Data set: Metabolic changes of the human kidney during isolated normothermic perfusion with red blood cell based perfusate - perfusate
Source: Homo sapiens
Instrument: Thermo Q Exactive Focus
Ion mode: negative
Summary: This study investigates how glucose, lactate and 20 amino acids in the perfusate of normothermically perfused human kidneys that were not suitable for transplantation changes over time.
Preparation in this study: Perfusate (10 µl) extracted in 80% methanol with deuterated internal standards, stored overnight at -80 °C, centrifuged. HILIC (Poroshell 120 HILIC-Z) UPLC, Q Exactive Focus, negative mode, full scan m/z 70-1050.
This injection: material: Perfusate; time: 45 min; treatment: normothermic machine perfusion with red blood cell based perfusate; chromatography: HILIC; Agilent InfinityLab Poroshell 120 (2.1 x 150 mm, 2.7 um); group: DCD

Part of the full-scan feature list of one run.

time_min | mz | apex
1.47 | 307.264 | 3.7e5
1.47 | 187.007 | 3.0e6
1.47 | 163.088 | 8.6e5
1.47 | 305.248 | 6.1e5
1.47 | 138.013 | 5.6e5
1.47 | 224.027 | 3.8e5
1.47 | 123.056 | 3.2e5
1.48 | 283.264 | 5.5e7
1.48 | 281.248 | 5.4e7
1.48 | 279.233 | 3.1e7
1.48 | 239.060 | 1.0e7
1.48 | 165.041 | 8.2e6
1.48 | 313.078 | 5.0e6
1.48 | 223.028 | 3.5e6
1.48 | 194.906 | 2.8e6
1.48 | 230.997 | 2.6e6
1.48 | 269.249 | 1.5e6
1.48 | 301.217 | 1.4e6
1.48 | 297.047 | 1.2e6
1.48 | 149.072 | 8.7e5
1.48 | 225.008 | 7.9e5
1.48 | 304.236 | 7.3e5
1.48 | 230.013 | 7.2e5
1.48 | 241.039 | 6.1e5
1.48 | 149.010 | 5.8e5
1.48 | 109.041 | 5.8e5
1.48 | 379.252 | 5.2e5
1.48 | 267.233 | 5.1e5
1.48 | 377.236 | 5.0e5
1.48 | 341.269 | 3.4e5
1.48 | 255.233 | 1.2e8
1.48 | 253.218 | 1.0e7
1.48 | 277.217 | 3.3e6
1.48 | 299.026 | 1.7e6
1.48 | 161.987 | 1.3e6
1.48 | 351.220 | 1.0e6
1.48 | 314.078 | 8.5e5
1.48 | 166.040 | 7.5e5
1.48 | 373.045 | 7.4e5
1.48 | 315.075 | 5.9e5
